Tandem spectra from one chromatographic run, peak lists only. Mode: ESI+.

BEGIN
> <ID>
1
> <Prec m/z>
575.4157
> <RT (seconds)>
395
Mass  RA
137.1338  10
240.9603  10
241.9643  11
242.9467  10
361.1182  11
365.2185  13
393.2148  11
421.1712  10
572.6956  11
575.4155  100
END

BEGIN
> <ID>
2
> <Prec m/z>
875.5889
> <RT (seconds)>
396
Mass  RA
189.1229  22
272.9279  13
304.0313  12
361.1764  56
362.1811  22
537.2061  15
537.3895  100
538.3920  45
539.3961  23
804.4774  12
END

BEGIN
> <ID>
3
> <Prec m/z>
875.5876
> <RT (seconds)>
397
Mass  RA
154.8199  13
236.9531  16
361.1770  65
362.1794  48
363.3303  15
457.9091  14
537.3921  100
538.3991  48
539.3981  25
616.9245  19
END

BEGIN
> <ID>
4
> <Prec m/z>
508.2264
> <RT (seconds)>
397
Mass  RA
152.0517  100
170.0969  35
170.1240  33
180.0519  56
185.0104  28
236.0807  32
296.0874  51
354.1060  32
376.0081  28
388.8720  28
END

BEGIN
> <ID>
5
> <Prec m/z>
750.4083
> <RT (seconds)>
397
Mass  RA
410.7105  14
471.1558  14
655.3206  18
693.3366  28
695.3396  21
696.3404  17
709.3781  100
710.3842  48
711.3745  76
712.3789  22
END

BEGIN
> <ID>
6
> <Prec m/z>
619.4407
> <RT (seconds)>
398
Mass  RA
186.9481  26
250.9940  21
356.2660  19
382.2759  30
399.3027  32
401.2982  23
409.1441  21
578.3417  25
617.2531  76
619.4324  100
END

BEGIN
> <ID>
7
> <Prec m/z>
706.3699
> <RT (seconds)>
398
Mass  RA
144.0620  5
149.0326  6
188.0253  5
246.0585  16
248.0729  100
249.0758  17
293.2684  5
439.9148  5
704.3386  18
706.3613  24
END

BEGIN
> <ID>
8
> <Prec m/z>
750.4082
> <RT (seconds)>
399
Mass  RA
236.1568  15
331.1993  18
359.0967  15
537.3843  18
640.9617  15
681.8093  16
709.3718  100
710.3727  41
711.3839  21
712.3792  17
END

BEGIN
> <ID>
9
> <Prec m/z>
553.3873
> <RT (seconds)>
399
Mass  RA
104.9985  13
123.1271  13
261.0408  13
263.2063  13
266.1530  12
273.1801  16
313.1814  100
314.1810  16
378.3803  14
434.4043  13
END

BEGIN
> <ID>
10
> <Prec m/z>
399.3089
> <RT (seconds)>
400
Mass  RA
121.0992  13
147.0635  14
159.1134  12
188.0516  14
231.0842  13
288.3160  11
296.2888  10
296.9779  10
355.2218  11
399.3058  100
END

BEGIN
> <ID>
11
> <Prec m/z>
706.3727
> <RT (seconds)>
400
Mass  RA
188.0192  5
211.1190  6
219.0084  4
248.0716  100
249.0734  15
313.2507  4
547.7455  5
589.7032  4
645.3117  4
704.3356  7
END

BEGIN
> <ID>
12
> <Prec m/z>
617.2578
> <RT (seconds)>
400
Mass  RA
126.0354  46
140.0504  50
213.1089  45
216.9849  51
217.9527  52
218.9533  100
382.2739  48
399.3008  65
578.3297  52
617.2523  77
END

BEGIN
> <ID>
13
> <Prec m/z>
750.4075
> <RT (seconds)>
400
Mass  RA
259.0220  16
507.9865  14
537.3904  15
654.3361  17
693.3414  37
695.3336  15
709.3755  100
710.3770  39
711.3718  59
712.3799  14
END

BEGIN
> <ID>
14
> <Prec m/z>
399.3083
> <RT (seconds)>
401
Mass  RA
102.0901  9
129.8827  17
142.9864  10
162.9764  10
187.0920  10
190.1262  12
210.1109  9
265.1213  9
290.8868  10
399.3055  100
END

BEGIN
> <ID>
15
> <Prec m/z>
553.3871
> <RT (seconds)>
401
Mass  RA
107.0829  24
113.0037  17
202.9006  20
253.0189  20
257.1099  18
298.1490  17
312.1584  17
313.1771  100
411.0681  19
551.3382  30
END

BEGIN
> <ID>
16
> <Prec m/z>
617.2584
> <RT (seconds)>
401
Mass  RA
96.0798  52
108.0794  60
109.0991  32
142.0659  40
218.9587  33
219.9535  34
240.9556  59
382.2733  47
409.1391  37
617.2509  100
END

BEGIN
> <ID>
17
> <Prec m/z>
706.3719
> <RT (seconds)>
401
Mass  RA
217.1332  15
248.0717  100
249.0738  29
355.2892  12
493.2330  12
534.8767  13
537.4111  16
659.7304  15
682.2551  12
706.3771  35
END

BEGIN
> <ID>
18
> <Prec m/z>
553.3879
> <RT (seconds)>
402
Mass  RA
199.9775  26
213.9721  19
235.0115  20
263.2060  29
303.9616  22
313.1754  100
315.1752  19
401.1902  21
426.8472  20
551.3537  34
END

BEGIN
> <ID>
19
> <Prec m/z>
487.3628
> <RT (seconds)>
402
Mass  RA
175.1475  9
208.2175  10
278.1510  9
284.2656  14
295.1711  11
383.1040  8
401.6687  9
414.3770  10
485.2968  11
487.3590  100
END

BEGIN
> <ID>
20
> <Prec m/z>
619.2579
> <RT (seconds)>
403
Mass  RA
108.0805  100
196.9464  61
218.9610  57
240.9632  58
242.9584  83
385.1744  71
399.3010  68
577.3237  71
617.2563  83
619.2513  65
END

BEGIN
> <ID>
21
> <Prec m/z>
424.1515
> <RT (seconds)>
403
Mass  RA
83.9448  10
120.0505  11
170.0963  100
171.0978  17
192.8784  10
211.1225  23
212.1296  33
245.0870  10
258.8626  13
403.8337  13
END

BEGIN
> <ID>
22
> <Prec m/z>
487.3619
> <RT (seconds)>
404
Mass  RA
231.0891  13
305.1743  11
344.1692  10
362.2539  13
365.1881  12
419.1754  11
466.4028  12
475.2216  10
484.3507  10
487.3620  100
END

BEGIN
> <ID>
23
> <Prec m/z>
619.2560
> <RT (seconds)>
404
Mass  RA
96.0828  39
109.0884  48
180.9460  48
240.9605  100
242.9562  48
355.2570  38
382.2707  46
400.3184  45
577.3392  38
617.2601  61
END

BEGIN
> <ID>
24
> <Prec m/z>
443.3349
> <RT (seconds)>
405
Mass  RA
121.0688  11
146.9287  11
174.0980  13
183.0931  16
221.9822  11
315.7010  11
330.1283  10
359.1234  11
368.4510  12
443.3352  100
END

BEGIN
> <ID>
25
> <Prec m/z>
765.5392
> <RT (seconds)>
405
Mass  RA
133.0827  8
164.8179  8
250.1656  6
251.1772  7
331.2105  6
343.1171  6
537.3934  12
581.8189  7
719.4597  7
765.5294  100
END

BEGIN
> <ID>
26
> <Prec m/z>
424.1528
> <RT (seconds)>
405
Mass  RA
129.1355  14
156.0978  16
162.9731  16
170.0955  100
171.0990  21
172.1025  20
193.0193  16
212.1312  36
215.0797  15
376.2780  16
END

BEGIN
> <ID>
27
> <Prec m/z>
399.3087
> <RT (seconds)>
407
Mass  RA
121.0995  12
173.0334  11
173.9352  11
185.0536  11
249.9359  12
301.2678  13
336.8671  11
395.4183  11
397.2965  12
399.3072  100
END

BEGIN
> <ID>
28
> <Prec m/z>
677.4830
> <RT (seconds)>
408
Mass  RA
120.0612  6
163.1103  6
299.9597  6
329.0982  6
443.1687  6
537.3898  16
617.4080  7
636.3644  6
674.4080  7
677.4778  100
END

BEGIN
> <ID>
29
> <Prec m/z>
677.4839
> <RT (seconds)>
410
Mass  RA
105.0660  4
239.9925  5
366.7370  5
374.8698  4
383.1386  4
458.2065  4
481.2638  4
537.3920  6
538.3985  5
677.4747  100
END

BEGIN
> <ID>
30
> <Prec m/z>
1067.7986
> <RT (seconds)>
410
Mass  RA
263.1929  8
313.1794  70
314.1835  10
537.3876  10
551.3626  8
552.3722  8
553.3825  100
554.3909  30
555.3938  11
556.4038  7
END

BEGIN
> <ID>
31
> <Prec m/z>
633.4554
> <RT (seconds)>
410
Mass  RA
196.9462  5
297.8605  7
301.1432  6
317.1028  6
437.2319  6
441.4567  5
537.3964  7
578.9367  6
590.3521  5
633.4524  100
END

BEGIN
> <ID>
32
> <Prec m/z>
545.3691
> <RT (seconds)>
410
Mass  RA
143.0271  40
167.0150  35
173.0254  49
218.7556  36
221.9820  43
242.9493  37
289.0569  39
329.1057  100
331.0968  46
378.2184  36
END

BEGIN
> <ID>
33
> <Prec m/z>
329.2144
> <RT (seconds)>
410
Mass  RA
139.9753  54
144.9833  52
148.9354  54
162.9378  62
164.9307  87
170.9528  55
180.9410  100
205.9459  56
222.9647  61
222.9945  85
END

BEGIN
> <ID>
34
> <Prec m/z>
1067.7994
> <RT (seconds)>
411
Mass  RA
263.1954  10
313.1768  74
314.1813  9
537.3929  10
538.4041  8
553.3868  100
554.3862  46
555.3909  12
556.3806  10
556.4240  9
END

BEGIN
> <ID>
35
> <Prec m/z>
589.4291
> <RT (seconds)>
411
Mass  RA
287.1958  4
306.1480  5
386.1641  4
394.2278  5
406.8709  5
452.4392  4
491.2603  5
549.4344  4
579.2053  5
589.4258  100
END

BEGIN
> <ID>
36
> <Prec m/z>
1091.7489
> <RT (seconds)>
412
Mass  RA
143.0177  9
240.9557  26
242.9567  9
409.1458  10
411.1377  11
413.1309  13
577.3352  100
578.3331  18
579.3308  61
580.3232  14
END

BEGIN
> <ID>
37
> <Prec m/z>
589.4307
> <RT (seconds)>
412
Mass  RA
143.0892  3
155.0676  4
251.8023  4
406.2131  4
466.5055  4
485.3582  4
490.1187  3
564.2528  3
587.8842  3
589.4282  100
END

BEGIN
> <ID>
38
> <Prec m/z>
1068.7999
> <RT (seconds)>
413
Mass  RA
263.1907  13
313.1812  66
314.1768  13
551.3586  9
551.4194  19
553.3844  100
553.4544  10
554.3863  52
555.2660  13
555.3849  13
END

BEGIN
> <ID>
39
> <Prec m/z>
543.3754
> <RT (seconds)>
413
Mass  RA
162.9374  57
180.9423  59
189.1592  45
197.8581  47
219.0009  49
302.1668  41
329.1101  51
331.1242  62
331.1600  50
540.4097  100
END

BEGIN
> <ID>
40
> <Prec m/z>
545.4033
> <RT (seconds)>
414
Mass  RA
155.0055  5
162.9293  7
163.9401  5
164.9318  9
204.1448  5
230.9919  7
236.9538  7
240.9506  7
349.1750  7
545.3995  100
END

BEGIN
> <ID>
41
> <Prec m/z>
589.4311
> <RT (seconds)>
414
Mass  RA
120.1464  7
155.0625  7
158.0750  6
249.1529  6
250.0932  12
253.1715  7
329.1851  7
403.1617  7
525.8344  6
589.4266  100
END

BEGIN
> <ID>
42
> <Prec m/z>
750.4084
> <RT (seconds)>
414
Mass  RA
164.9304  12
190.9784  14
537.4004  25
695.3680  18
696.3563  15
709.3805  100
710.3834  67
711.3882  44
712.3855  36
713.3905  15
END

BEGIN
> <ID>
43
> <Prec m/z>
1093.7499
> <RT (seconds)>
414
Mass  RA
240.9594  21
241.9657  12
242.9599  23
409.1444  41
410.1542  10
411.1422  17
577.3326  100
578.3349  38
579.3333  46
580.3331  18
END

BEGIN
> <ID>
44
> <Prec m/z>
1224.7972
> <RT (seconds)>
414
Mass  RA
240.9613  13
242.9659  12
409.1451  22
410.1414  16
537.3920  13
577.3315  100
578.3359  45
579.3301  47
580.3367  19
709.3784  33
END

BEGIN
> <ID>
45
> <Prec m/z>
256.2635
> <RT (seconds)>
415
Mass  RA
46.0461  100
74.8778  79
116.1033  90
141.1456  81
166.0696  76
174.0872  78
184.1087  81
195.1068  88
196.1312  90
252.1303  78
END

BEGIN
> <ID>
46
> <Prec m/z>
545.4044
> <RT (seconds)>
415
Mass  RA
132.0147  5
180.9414  9
184.9423  5
194.9595  4
206.9610  4
219.9817  5
295.3375  5
301.0773  5
336.0707  5
545.3987  100
END

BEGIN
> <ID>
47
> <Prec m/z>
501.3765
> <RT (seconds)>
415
Mass  RA
194.1932  5
227.1117  6
286.1844  5
309.2130  5
329.1088  5
351.1972  5
400.8745  6
426.4434  5
429.4450  5
501.3740  100
END

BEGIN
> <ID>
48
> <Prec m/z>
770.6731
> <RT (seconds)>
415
Mass  RA
115.0243  36
143.0152  100
144.0148  19
161.0249  29
242.8995  13
256.2618  71
257.2615  15
313.1805  12
329.2192  31
330.2199  12
END

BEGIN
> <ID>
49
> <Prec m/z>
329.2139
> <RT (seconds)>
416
Mass  RA
116.9292  27
123.0477  20
134.9409  21
144.9341  32
162.9323  100
164.9334  19
180.9484  28
216.9868  38
222.9893  26
236.0006  26
END

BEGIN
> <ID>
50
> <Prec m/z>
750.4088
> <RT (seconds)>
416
Mass  RA
334.0632  14
631.4427  11
693.3483  22
694.3558  19
695.3447  11
709.3755  100
710.3779  52
711.3721  45
712.3822  25
713.3817  15
END

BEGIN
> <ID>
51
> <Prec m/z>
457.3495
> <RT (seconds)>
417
Mass  RA
58.0704  8
107.0891  7
165.0784  7
170.0903  8
209.1170  8
254.0841  8
261.1299  8
301.3675  9
405.2981  8
457.3456  100
END

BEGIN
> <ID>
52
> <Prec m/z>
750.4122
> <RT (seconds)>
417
Mass  RA
537.3913  50
653.3195  19
693.3505  25
695.3652  31
696.3631  17
709.3764  100
710.3641  39
711.3801  79
712.3879  43
713.3558  17
END

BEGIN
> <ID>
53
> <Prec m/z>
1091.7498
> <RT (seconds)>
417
Mass  RA
138.8753  9
240.9565  40
409.1381  25
410.1450  10
411.1406  27
537.3955  11
577.3350  100
578.3348  42
579.3271  58
580.3309  22
END

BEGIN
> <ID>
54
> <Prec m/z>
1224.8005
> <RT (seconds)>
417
Mass  RA
409.1461  15
537.3975  12
538.3960  13
577.3295  100
578.3368  32
579.3282  55
580.3300  28
709.3858  23
710.3821  16
711.3649  11
END

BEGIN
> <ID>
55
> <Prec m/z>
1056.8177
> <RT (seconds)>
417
Mass  RA
537.3923  90
538.3961  100
539.3956  59
540.3957  14
END

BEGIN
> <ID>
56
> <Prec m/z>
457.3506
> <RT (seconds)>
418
Mass  RA
170.0941  13
177.1550  5
179.9155  6
250.1623  5
261.1378  10
312.8463  5
331.1741  6
415.6863  6
417.2501  6
457.3483  100
END

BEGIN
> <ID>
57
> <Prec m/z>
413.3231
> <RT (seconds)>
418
Mass  RA
122.1134  6
150.1354  6
163.1408  7
169.0947  8
209.1172  7
217.1050  9
331.2103  7
341.7615  6
369.2608  6
413.3210  100
END

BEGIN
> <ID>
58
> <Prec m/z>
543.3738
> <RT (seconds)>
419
Mass  RA
144.9402  47
162.9333  56
180.9442  67
182.9503  50
218.9990  64
234.9486  61
269.1239  80
331.0967  70
403.1310  63
540.3873  100
END

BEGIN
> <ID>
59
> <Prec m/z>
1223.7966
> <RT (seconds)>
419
Mass  RA
409.1397  12
537.3866  15
577.3339  100
578.3304  39
579.3311  77
580.3377  26
581.3127  9
709.3800  22
710.3696  19
711.3796  20
END

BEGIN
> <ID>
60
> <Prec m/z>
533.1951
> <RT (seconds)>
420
Mass  RA
104.9998  56
143.0147  100
144.9636  30
162.9707  29
197.0960  47
198.0971  25
269.1122  81
270.1144  42
385.1723  35
403.1780  24
END

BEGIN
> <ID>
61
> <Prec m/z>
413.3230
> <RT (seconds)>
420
Mass  RA
140.1404  8
154.0779  9
185.0995  9
214.8261  9
226.1654  11
265.9756  10
269.1333  9
369.0281  9
390.6520  10
413.3251  100
END

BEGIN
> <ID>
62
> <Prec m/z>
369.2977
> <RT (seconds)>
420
Mass  RA
134.0789  84
155.8842  84
175.0317  77
189.0527  91
211.1342  79
212.1332  73
226.1415  70
230.1489  75
265.0121  80
367.1096  100
END

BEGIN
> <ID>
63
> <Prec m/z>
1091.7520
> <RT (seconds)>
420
Mass  RA
240.9607  13
242.9548  9
329.2122  6
409.1452  28
410.1446  10
411.1406  22
577.3306  100
578.3353  38
579.3289  49
580.3353  14
END

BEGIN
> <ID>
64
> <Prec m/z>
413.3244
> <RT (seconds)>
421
Mass  RA
119.0840  17
153.0663  18
170.1004  19
175.1526  16
199.1422  17
204.1788  18
220.9750  19
245.1321  16
257.1552  20
413.3193  100
END

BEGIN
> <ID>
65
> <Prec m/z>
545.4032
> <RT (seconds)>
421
Mass  RA
103.0256  28
119.0819  49
160.9719  33
180.9446  37
216.9802  38
218.9949  54
230.9964  28
269.1198  29
279.0663  29
545.4039  100
END

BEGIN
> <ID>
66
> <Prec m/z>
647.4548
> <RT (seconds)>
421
Mass  RA
62.9828  45
155.0600  45
159.0189  75
189.1645  48
205.9317  53
235.0570  100
291.1168  76
347.1743  97
385.2331  49
441.2843  60
END

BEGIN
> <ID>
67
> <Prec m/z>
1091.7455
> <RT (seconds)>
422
Mass  RA
240.9591  25
242.9597  23
409.1503  39
410.1535  9
411.1382  11
577.3324  100
578.3339  47
579.3291  52
580.3292  13
581.3127  9
END

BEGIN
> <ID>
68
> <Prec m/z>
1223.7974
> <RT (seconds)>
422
Mass  RA
242.9582  10
409.1472  19
411.1469  13
577.3333  100
578.3338  43
579.3314  59
580.3320  20
709.3792  31
710.3943  17
711.3783  25
END

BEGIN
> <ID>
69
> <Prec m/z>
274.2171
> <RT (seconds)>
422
Mass  RA
202.1186  12
229.1466  11
230.1483  19
231.1611  14
243.1577  16
244.1656  10
250.1302  10
258.1830  100
259.1870  50
260.1939  17
END

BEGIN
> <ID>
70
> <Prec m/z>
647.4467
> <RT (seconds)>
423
Mass  RA
133.0961  18
147.1202  18
161.1301  22
185.9340  18
291.1081  33
347.1689  47
441.2879  53
443.2976  23
537.3899  27
647.4487  100
END

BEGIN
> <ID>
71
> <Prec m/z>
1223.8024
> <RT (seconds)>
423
Mass  RA
409.1428  19
411.1325  10
537.3942  12
577.3313  100
578.3347  28
579.3289  61
580.3290  11
709.3728  17
711.3755  10
712.3766  9
END

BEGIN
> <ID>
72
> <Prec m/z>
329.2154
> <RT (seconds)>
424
Mass  RA
116.9278  34
134.9392  100
136.9376  37
146.1020  31
162.9340  47
180.9396  49
204.9833  34
216.9955  39
222.9688  36
230.9929  36
END

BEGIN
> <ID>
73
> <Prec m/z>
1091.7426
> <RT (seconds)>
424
Mass  RA
240.9568  51
242.9494  16
409.1430  35
410.1431  12
411.1433  21
537.3887  11
577.3293  100
578.3332  54
579.3301  63
580.3286  16
END

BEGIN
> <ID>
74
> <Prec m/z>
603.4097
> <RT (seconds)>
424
Mass  RA
146.9597  12
185.0099  9
214.9450  11
234.9559  11
237.0290  11
537.3900  54
538.3904  18
539.3884  20
600.3511  9
603.4055  100
END

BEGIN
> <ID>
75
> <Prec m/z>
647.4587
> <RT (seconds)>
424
Mass  RA
79.9183  18
148.1202  37
161.1333  16
235.0545  18
291.1106  36
292.1173  27
347.1701  24
441.2845  18
537.3983  17
647.4546  100
END

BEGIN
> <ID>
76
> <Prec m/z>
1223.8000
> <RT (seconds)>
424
Mass  RA
240.9557  10
409.1451  26
537.3938  15
577.3341  100
578.3315  34
579.3290  48
580.3329  25
709.3743  19
710.3771  14
711.3786  19
END

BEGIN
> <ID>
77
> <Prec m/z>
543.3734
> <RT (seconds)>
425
Mass  RA
231.0025  36
234.9509  62
236.9517  33
245.0082  36
249.9702  45
252.0009  35
260.2475  33
329.1131  100
331.1166  49
540.4010  79
END

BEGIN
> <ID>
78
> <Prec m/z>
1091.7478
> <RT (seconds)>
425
Mass  RA
240.9569  26
242.9478  12
409.1448  38
410.1511  13
411.1421  13
577.3325  100
578.3362  41
579.3306  66
580.3390  17
581.3211  8
END

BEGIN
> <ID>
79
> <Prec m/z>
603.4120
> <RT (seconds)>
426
Mass  RA
173.0123  21
241.1100  18
295.2384  17
325.2496  18
407.1517  15
408.2609  18
537.3922  100
538.4003  24
539.3937  27
600.4391  17
END

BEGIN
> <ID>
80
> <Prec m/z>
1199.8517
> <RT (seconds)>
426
Mass  RA
336.8795  7
351.2981  7
369.2148  9
526.8980  7
537.3931  100
538.3948  50
539.3951  23
682.7762  7
685.4332  18
686.4325  12
END

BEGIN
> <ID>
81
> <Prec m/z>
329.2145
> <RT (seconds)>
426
Mass  RA
116.9290  49
134.9411  89
136.9368  96
146.9286  43
162.9349  65
164.9333  100
180.9461  89
182.9393  58
216.9809  59
327.0937  51
END

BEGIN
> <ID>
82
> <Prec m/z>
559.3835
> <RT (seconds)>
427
Mass  RA
107.0460  8
122.1046  12
199.1505  10
217.1658  9
229.1863  12
277.1490  10
307.1725  10
394.3342  9
514.3773  15
559.3789  100
END

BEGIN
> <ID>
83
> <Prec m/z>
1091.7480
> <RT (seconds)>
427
Mass  RA
240.9577  39
242.9604  15
409.1470  39
410.1364  14
411.1403  15
577.3328  100
578.3361  24
579.3322  45
580.3308  25
581.3279  11
END

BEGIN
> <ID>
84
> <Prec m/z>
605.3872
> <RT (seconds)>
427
Mass  RA
157.1064  21
162.9365  21
190.9590  20
197.1361  21
317.1453  22
335.1484  23
537.3918  88
538.3881  100
539.3983  33
602.4453  21
END

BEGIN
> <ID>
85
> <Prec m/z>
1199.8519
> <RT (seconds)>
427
Mass  RA
265.8807  7
318.9520  8
491.1805  6
537.3936  100
538.3940  56
539.4005  28
540.3984  7
685.4333  21
686.4345  10
689.2618  9
END

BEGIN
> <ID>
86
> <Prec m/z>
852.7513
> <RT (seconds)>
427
Mass  RA
123.1140  28
130.1620  30
143.0136  100
144.0190  31
161.0274  37
251.9219  26
329.2149  37
340.3940  28
537.3953  75
538.4124  84
END

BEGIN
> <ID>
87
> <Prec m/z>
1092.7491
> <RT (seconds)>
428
Mass  RA
143.0114  8
240.9557  18
242.9559  18
409.1454  47
411.1463  12
412.1325  8
577.3318  100
578.3348  36
579.3297  59
580.3243  12
END

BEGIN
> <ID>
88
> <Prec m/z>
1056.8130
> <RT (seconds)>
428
Mass  RA
537.3940  86
538.3965  100
539.3953  59
540.3950  13
END

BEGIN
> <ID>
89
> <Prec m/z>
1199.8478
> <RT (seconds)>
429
Mass  RA
121.0557  9
352.8991  9
423.1212  8
537.3925  100
538.3934  35
538.7517  7
539.3845  19
685.4343  26
686.4380  12
689.2410  9
END

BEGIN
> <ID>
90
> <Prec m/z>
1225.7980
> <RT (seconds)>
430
Mass  RA
242.9543  17
409.1423  20
577.3307  100
578.3351  47
579.3320  70
580.3304  36
709.3792  19
710.3815  16
711.3813  22
712.3698  15
END

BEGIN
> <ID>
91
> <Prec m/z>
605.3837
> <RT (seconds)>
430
Mass  RA
175.0051  16
180.9448  14
202.1420  13
217.8851  14
223.1431  15
279.1941  13
287.0473  13
537.3943  100
538.4003  55
603.4199  31
END

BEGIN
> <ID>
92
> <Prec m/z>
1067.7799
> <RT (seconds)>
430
Mass  RA
165.1605  25
175.1289  23
313.1774  25
537.3925  24
551.3560  24
551.3734  32
551.4125  26
553.3633  100
554.3672  33
555.3776  28
END

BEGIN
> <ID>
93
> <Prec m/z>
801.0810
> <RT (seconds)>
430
Mass  RA
162.9353  51
180.9456  46
234.9564  47
245.0172  49
329.1076  100
509.1601  48
537.3826  65
538.4059  72
543.8716  51
545.3685  47
END

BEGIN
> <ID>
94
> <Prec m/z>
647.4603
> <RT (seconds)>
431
Mass  RA
147.1135  35
155.1023  16
291.1126  50
347.1770  32
348.1829  19
367.1470  24
441.2878  35
537.3838  20
592.3807  23
647.4564  100
END

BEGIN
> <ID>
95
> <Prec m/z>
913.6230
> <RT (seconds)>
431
Mass  RA
156.9171  5
256.2657  5
261.9879  5
399.0760  5
399.2091  100
400.2126  44
401.2061  9
402.2016  8
537.3914  24
538.4015  11
END

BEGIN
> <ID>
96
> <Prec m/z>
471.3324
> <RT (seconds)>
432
Mass  RA
143.0796  14
152.0462  16
283.2462  15
303.7569  14
314.1435  15
402.2393  17
415.4107  15
425.3146  26
447.2765  15
471.3268  100
END

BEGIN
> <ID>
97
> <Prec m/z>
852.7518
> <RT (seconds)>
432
Mass  RA
111.1141  31
125.0230  31
143.0155  100
144.0216  34
161.0299  54
250.1751  30
329.2207  31
335.1889  38
537.3920  46
537.4229  44
END

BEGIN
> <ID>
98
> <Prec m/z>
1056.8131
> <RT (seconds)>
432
Mass  RA
537.3923  100
538.3960  95
539.3958  50
540.3926  16
END

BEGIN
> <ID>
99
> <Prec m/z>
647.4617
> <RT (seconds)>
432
Mass  RA
147.1157  33
235.0548  19
291.1087  56
297.8163  11
347.1754  24
403.2358  15
441.2893  12
442.2817  20
597.3373  11
647.4544  100
END

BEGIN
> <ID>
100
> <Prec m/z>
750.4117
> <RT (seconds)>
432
Mass  RA
441.2839  13
489.1782  12
693.3435  13
694.3537  13
695.3404  18
696.3600  14
709.3813  100
710.3792  68
711.3743  71
712.3830  28
END

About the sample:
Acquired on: maXis
Run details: run type: standard; dose: 10 µM; extract: methanol
Study: NIH Pharmacologically Active Library
Accession: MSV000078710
